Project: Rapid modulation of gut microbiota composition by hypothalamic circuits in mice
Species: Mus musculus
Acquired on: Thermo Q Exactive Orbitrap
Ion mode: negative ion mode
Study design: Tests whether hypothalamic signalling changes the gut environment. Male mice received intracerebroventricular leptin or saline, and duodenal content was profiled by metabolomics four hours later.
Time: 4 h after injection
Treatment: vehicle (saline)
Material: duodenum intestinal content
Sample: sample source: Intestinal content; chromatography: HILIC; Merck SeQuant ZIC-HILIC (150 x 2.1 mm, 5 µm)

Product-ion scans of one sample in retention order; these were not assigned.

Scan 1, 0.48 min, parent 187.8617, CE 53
mz <- c(54.983, 61.988, 91.989, 141.869, 159.880)
intensity <- c(5, 100, 6, 53, 53)

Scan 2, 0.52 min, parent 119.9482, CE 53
mz <- c(61.988)
intensity <- c(100)

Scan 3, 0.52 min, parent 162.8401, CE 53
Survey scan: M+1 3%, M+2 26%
mz <- c(61.988, 162.840)
intensity <- c(100, 32)

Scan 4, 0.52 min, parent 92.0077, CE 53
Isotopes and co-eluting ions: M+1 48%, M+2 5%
mz <- c(52.390, 64.696, 85.779)
intensity <- c(97, 96, 100)

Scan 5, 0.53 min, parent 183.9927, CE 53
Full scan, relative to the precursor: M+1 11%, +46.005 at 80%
mz <- c(68.996, 69.999, 112.987, 113.990)
intensity <- c(100, 55, 13, 27)

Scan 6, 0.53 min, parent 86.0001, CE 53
mz <- c(56.561, 73.325, 86.000)
intensity <- c(5, 5, 100)

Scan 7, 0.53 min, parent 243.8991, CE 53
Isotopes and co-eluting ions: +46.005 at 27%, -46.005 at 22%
mz <- c(61.988, 79.659, 91.992, 137.527, 142.497, 199.201)
intensity <- c(100, 14, 20, 13, 13, 13)

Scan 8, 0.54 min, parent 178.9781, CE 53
mz <- c(82.927, 84.991, 91.991, 159.167)
intensity <- c(33, 100, 55, 34)

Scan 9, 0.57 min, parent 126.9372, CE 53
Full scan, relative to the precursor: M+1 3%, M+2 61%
mz <- c(50.639, 53.921, 62.098, 82.947, 85.514, 115.562, 122.355)
intensity <- c(7, 7, 6, 100, 8, 7, 8)

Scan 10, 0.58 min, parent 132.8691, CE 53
mz <- c(68.996, 71.014, 90.995, 112.987, 115.005, 120.952, 132.869)
intensity <- c(100, 26, 8, 19, 36, 6, 93)

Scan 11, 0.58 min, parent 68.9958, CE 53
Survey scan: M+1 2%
mz <- c(52.165)
intensity <- c(100)

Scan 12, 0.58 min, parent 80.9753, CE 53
mz <- c(51.377, 52.628, 56.560, 63.007, 63.330, 65.565, 65.571, 74.953)
intensity <- c(74, 68, 100, 75, 85, 92, 79, 89)

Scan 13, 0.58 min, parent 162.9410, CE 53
mz <- c(61.988, 91.992)
intensity <- c(100, 5)

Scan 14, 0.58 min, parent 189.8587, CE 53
mz <- c(61.988, 76.914, 82.868, 91.992, 133.951, 143.866, 151.199, 161.877)
intensity <- c(100, 5, 6, 9, 6, 43, 6, 30)

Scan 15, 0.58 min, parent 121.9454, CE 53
mz <- c(61.988)
intensity <- c(100)

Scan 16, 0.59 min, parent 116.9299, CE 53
mz <- c(73.030, 99.927, 116.930)
intensity <- c(15, 100, 50)

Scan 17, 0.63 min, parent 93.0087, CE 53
mz <- c(64.007, 65.015, 65.999, 75.915, 93.010)
intensity <- c(41, 100, 39, 18, 93)

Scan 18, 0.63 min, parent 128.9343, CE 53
mz <- c(61.185, 72.423, 84.944, 91.991, 103.929, 105.344, 105.710, 119.817)
intensity <- c(14, 12, 100, 15, 11, 12, 14, 13)

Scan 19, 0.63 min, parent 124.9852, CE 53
mz <- c(61.988, 91.993, 96.961, 97.912)
intensity <- c(100, 4, 33, 4)

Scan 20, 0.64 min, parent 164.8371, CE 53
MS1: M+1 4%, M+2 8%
mz <- c(61.988, 97.946, 98.085, 111.076, 164.838)
intensity <- c(59, 20, 22, 24, 100)

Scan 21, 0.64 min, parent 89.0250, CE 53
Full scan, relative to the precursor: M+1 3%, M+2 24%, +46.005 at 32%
mz <- c(51.579, 55.368, 80.787, 89.025)
intensity <- c(15, 14, 17, 100)

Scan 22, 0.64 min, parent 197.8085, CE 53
mz <- c(61.988, 160.844, 162.840, 197.810)
intensity <- c(49, 28, 100, 40)

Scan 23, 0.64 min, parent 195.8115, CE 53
mz <- c(91.989, 108.121, 122.034, 160.843, 195.813)
intensity <- c(29, 16, 20, 100, 28)

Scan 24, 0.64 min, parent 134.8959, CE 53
mz <- c(65.015, 91.988, 91.994, 92.026, 99.927, 108.921, 134.896)
intensity <- c(19, 49, 44, 48, 73, 16, 100)

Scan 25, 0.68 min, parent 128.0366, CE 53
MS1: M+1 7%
mz <- c(53.114, 61.161, 63.875, 79.880, 84.555, 102.690, 111.465, 117.100, 128.037)
intensity <- c(26, 26, 28, 31, 33, 33, 35, 29, 100)

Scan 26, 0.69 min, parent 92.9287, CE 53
mz <- c(54.921, 64.007, 65.015, 65.999, 92.929)
intensity <- c(24, 66, 100, 53, 40)

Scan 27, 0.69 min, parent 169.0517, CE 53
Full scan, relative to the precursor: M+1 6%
mz <- c(55.041, 60.028, 83.015, 85.030, 91.991, 126.906, 169.052)
intensity <- c(33, 33, 50, 50, 100, 40, 52)

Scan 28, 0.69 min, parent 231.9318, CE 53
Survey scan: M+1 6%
mz <- c(54.183, 57.225, 61.988, 66.137, 74.636, 86.696, 99.927)
intensity <- c(20, 20, 100, 18, 18, 19, 72)

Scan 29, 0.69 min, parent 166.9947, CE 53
mz <- c(68.996, 85.992, 91.993, 125.965)
intensity <- c(100, 21, 36, 20)

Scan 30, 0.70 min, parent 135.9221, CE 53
mz <- c(61.988, 91.990, 105.091)
intensity <- c(100, 83, 15)

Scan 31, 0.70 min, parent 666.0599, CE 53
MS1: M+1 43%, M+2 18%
mz <- c(51.069, 91.993, 99.926, 135.891, 214.167, 223.958, 409.808, 666.060)
intensity <- c(52, 100, 69, 61, 74, 64, 73, 77)

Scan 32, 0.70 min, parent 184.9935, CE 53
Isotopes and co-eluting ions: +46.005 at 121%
mz <- c(68.996, 91.992, 96.044, 133.976)
intensity <- c(100, 31, 20, 17)

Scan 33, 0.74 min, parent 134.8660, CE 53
mz <- c(63.951, 64.077, 74.098, 92.026, 99.927, 134.867)
intensity <- c(5, 6, 6, 22, 29, 100)

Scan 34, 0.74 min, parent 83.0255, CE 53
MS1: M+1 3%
mz <- c(58.858, 61.191, 63.107, 66.711, 83.026)
intensity <- c(8, 9, 8, 9, 100)

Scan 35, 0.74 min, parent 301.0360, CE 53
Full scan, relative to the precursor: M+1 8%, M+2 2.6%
mz <- c(62.971, 76.970, 78.966, 80.982, 91.990, 96.977, 106.998, 108.994, 130.982, 134.993, 150.988, 209.010, 229.015, 301.036)
intensity <- c(33, 48, 90, 22, 22, 100, 20, 47, 33, 61, 31, 69, 56, 48)

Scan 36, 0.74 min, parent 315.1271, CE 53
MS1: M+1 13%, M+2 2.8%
mz <- c(79.958, 91.992, 95.953, 96.961, 148.054, 205.125, 220.147, 315.126)
intensity <- c(72, 7, 100, 35, 12, 9, 6, 15)

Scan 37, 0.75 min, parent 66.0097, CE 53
mz <- c(52.718, 58.717, 59.084, 59.963, 60.099, 60.780, 60.971, 61.055, 61.988, 62.092, 63.497, 63.599, 64.052, 66.010)
intensity <- c(1, 1, 1, 1, 1, 1, 1, 1, 1, 1, 1, 1, 1, 100)

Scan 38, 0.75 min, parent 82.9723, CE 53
mz <- c(50.476, 55.313, 72.719, 74.194)
intensity <- c(97, 91, 100, 87)

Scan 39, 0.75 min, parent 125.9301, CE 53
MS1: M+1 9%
mz <- c(53.981, 65.999, 73.111, 82.834, 89.266, 125.930)
intensity <- c(34, 40, 34, 36, 33, 100)

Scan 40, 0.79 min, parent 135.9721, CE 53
mz <- c(61.988, 91.992, 135.972)
intensity <- c(54, 100, 62)

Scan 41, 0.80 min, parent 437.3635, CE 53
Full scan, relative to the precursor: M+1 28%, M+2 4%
mz <- c(79.958, 91.992, 96.961, 110.910, 356.218, 437.363)
intensity <- c(17, 32, 15, 13, 15, 100)

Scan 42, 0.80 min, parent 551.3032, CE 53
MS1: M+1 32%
mz <- c(79.958, 91.989, 96.961, 551.304)
intensity <- c(19, 7, 100, 9)

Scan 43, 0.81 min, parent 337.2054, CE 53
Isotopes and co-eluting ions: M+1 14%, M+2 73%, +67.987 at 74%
mz <- c(79.958, 91.991, 95.953, 96.961, 154.172, 262.883, 318.236, 337.205)
intensity <- c(48, 17, 22, 100, 5, 5, 6, 25)

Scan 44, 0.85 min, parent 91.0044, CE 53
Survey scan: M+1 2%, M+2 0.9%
mz <- c(50.284, 52.839, 69.336, 69.789, 72.132)
intensity <- c(82, 90, 85, 100, 89)

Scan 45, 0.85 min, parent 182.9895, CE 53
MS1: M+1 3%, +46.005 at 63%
mz <- c(68.996, 112.987)
intensity <- c(100, 27)

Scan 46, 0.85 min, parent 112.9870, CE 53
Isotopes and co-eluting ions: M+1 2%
mz <- c(68.996, 112.987)
intensity <- c(100, 4)

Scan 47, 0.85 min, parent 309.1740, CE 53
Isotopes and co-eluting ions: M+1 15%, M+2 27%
mz <- c(79.958, 95.953, 96.961, 309.174)
intensity <- c(47, 21, 100, 24)

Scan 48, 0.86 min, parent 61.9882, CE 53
mz <- c(61.988)
intensity <- c(100)

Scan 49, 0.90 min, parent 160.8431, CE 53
mz <- c(53.489, 70.905, 79.727, 83.994, 91.574, 94.923)
intensity <- c(75, 74, 78, 75, 100, 100)

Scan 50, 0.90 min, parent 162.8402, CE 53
mz <- c(60.139, 69.857, 74.542, 79.353, 89.308, 91.992, 110.234, 125.665)
intensity <- c(28, 33, 37, 33, 38, 100, 40, 35)

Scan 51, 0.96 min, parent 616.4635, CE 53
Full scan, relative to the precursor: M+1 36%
mz <- c(79.958, 80.966, 350.238, 364.254, 616.465)
intensity <- c(100, 12, 30, 12, 13)

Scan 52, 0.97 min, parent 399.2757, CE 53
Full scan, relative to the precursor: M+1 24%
mz <- c(79.958, 80.966, 91.991, 333.886, 355.299)
intensity <- c(63, 21, 100, 21, 22)

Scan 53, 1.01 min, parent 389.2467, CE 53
mz <- c(63.962, 68.995, 79.958, 80.966, 91.991, 113.059)
intensity <- c(14, 8, 100, 25, 26, 11)

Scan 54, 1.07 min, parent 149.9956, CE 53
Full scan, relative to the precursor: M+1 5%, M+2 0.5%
mz <- c(56.008, 56.045, 106.006, 149.996)
intensity <- c(9, 7, 54, 100)

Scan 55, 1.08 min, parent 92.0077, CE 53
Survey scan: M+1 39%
mz <- c(59.492, 71.566, 74.951, 86.746)
intensity <- c(70, 92, 78, 100)

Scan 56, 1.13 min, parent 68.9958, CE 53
mz <- c(60.992, 62.729)
intensity <- c(100, 90)

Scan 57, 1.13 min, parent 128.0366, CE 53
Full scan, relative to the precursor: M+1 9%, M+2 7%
mz <- c(59.686, 65.406, 65.439, 67.237, 78.408, 79.856, 85.092, 91.990, 111.406, 128.036)
intensity <- c(57, 54, 62, 57, 59, 66, 73, 67, 61, 100)

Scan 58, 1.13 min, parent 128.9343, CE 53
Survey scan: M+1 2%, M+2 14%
mz <- c(52.896, 53.855, 84.944, 91.991)
intensity <- c(7, 6, 100, 24)

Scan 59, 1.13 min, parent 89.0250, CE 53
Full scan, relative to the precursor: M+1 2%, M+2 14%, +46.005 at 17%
mz <- c(55.547, 56.397, 60.075, 66.971, 73.740, 89.025)
intensity <- c(8, 10, 9, 9, 9, 100)

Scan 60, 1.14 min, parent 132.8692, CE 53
mz <- c(50.448, 52.827, 53.344, 61.037, 67.543, 79.749, 107.247, 132.869)
intensity <- c(7, 7, 7, 7, 10, 8, 8, 100)

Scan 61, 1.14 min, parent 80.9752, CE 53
mz <- c(50.376, 55.521, 58.596, 68.109, 78.499)
intensity <- c(76, 85, 77, 92, 100)

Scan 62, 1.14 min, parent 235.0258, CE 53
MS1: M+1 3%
mz <- c(50.997, 76.954, 81.985, 91.992, 119.139, 220.973)
intensity <- c(17, 18, 22, 100, 23, 22)

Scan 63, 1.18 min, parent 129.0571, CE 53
mz <- c(51.836, 84.944, 91.993)
intensity <- c(10, 100, 56)

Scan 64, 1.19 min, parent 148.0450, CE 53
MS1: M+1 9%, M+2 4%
mz <- c(57.976, 109.725, 121.549, 148.045)
intensity <- c(100, 18, 20, 30)

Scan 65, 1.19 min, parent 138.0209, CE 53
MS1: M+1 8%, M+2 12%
mz <- c(98.897, 102.027, 108.023, 138.021)
intensity <- c(39, 44, 71, 100)

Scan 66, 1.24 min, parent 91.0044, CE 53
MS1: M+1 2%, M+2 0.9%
mz <- c(58.864, 72.552, 75.322, 83.241, 86.192)
intensity <- c(83, 100, 89, 76, 98)

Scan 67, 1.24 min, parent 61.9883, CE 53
mz <- c(61.988)
intensity <- c(100)

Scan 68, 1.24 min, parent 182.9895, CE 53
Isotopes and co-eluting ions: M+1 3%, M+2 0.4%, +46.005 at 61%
mz <- c(68.996, 112.987)
intensity <- c(100, 33)

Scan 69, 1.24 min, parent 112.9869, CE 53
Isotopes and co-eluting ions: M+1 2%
mz <- c(68.996, 112.987)
intensity <- c(100, 5)

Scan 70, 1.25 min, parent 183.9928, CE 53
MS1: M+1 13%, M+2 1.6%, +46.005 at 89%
mz <- c(68.996, 69.999, 91.991, 112.987, 113.991)
intensity <- c(100, 48, 6, 12, 22)

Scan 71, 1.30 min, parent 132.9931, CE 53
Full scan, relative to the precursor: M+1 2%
mz <- c(68.996, 91.988, 91.994, 112.987)
intensity <- c(100, 5, 5, 14)

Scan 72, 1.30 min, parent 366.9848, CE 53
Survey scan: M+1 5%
mz <- c(68.996, 91.988, 91.992, 112.987, 182.990)
intensity <- c(100, 4, 5, 28, 5)

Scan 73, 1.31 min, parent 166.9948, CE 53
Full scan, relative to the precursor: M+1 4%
mz <- c(68.996, 74.882, 74.984, 91.988, 91.993)
intensity <- c(100, 11, 13, 30, 41)

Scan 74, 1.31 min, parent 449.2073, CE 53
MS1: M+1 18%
mz <- c(61.988, 66.008, 91.989, 91.995, 104.035)
intensity <- c(100, 4, 14, 11, 5)

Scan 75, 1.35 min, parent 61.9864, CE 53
mz <- c(61.988)
intensity <- c(100)

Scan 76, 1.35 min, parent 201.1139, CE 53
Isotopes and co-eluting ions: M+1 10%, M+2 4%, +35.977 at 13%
mz <- c(57.034, 141.036, 181.876, 195.105, 201.114)
intensity <- c(99, 63, 59, 85, 100)

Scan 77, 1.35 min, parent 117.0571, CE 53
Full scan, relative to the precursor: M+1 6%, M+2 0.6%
mz <- c(71.050, 117.057)
intensity <- c(87, 100)

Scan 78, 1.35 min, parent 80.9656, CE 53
mz <- c(80.966)
intensity <- c(100)

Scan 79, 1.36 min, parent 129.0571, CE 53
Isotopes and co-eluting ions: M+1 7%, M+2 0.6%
mz <- c(51.496, 54.457, 64.883, 71.405, 97.784)
intensity <- c(70, 100, 78, 81, 74)

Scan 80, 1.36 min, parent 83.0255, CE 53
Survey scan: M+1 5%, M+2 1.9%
mz <- c(61.980, 83.026)
intensity <- c(2, 100)

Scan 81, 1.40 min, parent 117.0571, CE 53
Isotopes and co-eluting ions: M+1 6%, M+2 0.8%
mz <- c(63.946, 66.010, 72.054, 91.992, 94.991)
intensity <- c(58, 61, 79, 100, 64)

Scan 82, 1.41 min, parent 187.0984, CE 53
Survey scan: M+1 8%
mz <- c(75.036, 76.008, 83.890, 91.989, 125.099, 172.136, 187.099)
intensity <- c(70, 59, 59, 64, 100, 71, 94)

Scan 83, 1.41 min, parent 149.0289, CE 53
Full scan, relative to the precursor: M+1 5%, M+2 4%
mz <- c(70.094, 87.093, 91.884, 91.993, 103.041)
intensity <- c(42, 51, 44, 53, 100)

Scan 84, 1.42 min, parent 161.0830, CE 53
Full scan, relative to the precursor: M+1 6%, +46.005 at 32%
mz <- c(71.051, 89.025, 99.046, 109.125, 112.091, 117.057, 161.084)
intensity <- c(13, 100, 14, 13, 13, 23, 44)

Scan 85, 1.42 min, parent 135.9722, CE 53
mz <- c(75.100, 80.966, 91.991, 91.996, 97.904, 135.972)
intensity <- c(11, 19, 55, 12, 11, 100)

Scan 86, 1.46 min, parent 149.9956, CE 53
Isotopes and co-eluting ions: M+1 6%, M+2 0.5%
mz <- c(76.922, 106.006, 144.868, 149.996)
intensity <- c(16, 54, 19, 100)

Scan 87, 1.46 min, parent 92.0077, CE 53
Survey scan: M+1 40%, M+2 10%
mz <- c(58.917, 60.009, 87.918)
intensity <- c(77, 95, 100)

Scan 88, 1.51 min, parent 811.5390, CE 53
mz <- c(79.958, 80.966, 91.992, 103.897, 124.009, 131.979, 152.002, 181.953, 187.816, 269.911, 308.107, 458.367, 493.730, 660.188)
intensity <- c(39, 14, 100, 15, 23, 12, 13, 12, 12, 12, 14, 17, 15, 15)

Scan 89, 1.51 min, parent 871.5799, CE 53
mz <- c(96.961, 401.309, 509.092, 544.353, 780.303)
intensity <- c(100, 51, 38, 35, 41)

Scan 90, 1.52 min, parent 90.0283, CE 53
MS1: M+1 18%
mz <- c(72.017, 73.051, 88.013, 90.028)
intensity <- c(3, 1, 2, 100)

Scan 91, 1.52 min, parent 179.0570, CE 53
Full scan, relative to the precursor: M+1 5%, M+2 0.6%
mz <- c(89.025)
intensity <- c(100)
